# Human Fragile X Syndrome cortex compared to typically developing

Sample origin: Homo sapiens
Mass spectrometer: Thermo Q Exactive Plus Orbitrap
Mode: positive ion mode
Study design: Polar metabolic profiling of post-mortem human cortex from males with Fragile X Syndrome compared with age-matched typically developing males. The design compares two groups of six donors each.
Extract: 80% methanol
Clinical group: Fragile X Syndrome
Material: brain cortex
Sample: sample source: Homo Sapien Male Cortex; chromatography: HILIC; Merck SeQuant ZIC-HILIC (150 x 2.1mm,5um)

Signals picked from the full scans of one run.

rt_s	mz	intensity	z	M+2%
491	147.076	4.3e6	-	-
491	132.126	1.9e6	-	-
491	132.028	1.6e6	-	-
491	115.051	1.0e6	-	-
491	87.056	9.0e5	-	-
492	132.081	8.9e6	-	-
494	133.074	2.0e7	1	-
494	136.048	1.0e6	-	-
495	132.077	1.7e9	1	-
495	90.055	3.9e7	-	-
495	264.149	2.0e6	-	-
497	114.066	1.6e7	1	-
497	154.059	1.1e6	-	-
498	132.062	3.6e6	-	-
498	132.088	2.1e6	-	-
498	132.095	9.7e5	-	-
498	132.050	7.1e5	-	-
499	147.076	9.2e7	1	-
501	131.053	5.7e6	-	-
501	132.127	1.2e6	-	-
502	133.080	6.9e7	-	-
504	129.066	2.6e7	1	-
504	83.061	4.0e6	-	-
504	169.058	2.5e6	-	-
504	230.096	1.2e6	-	-
505	147.076	2.0e8	1	1
505	130.045	1.3e6	-	-
505	130.054	1.1e6	-	-
506	84.045	4.4e7	1	-
506	110.072	1.4e6	-	-
506	203.223	1.3e6	1	-
508	130.050	2.0e8	1	1
508	148.080	1.2e7	1	-
508	131.053	1.1e7	1	8
508	101.071	4.7e6	1	-
508	104.071	4.1e6	-	-
508	147.082	1.5e6	-	-
508	147.072	1.4e6	-	-
509	84.045	4.7e7	1	-
509	148.073	1.8e6	-	-
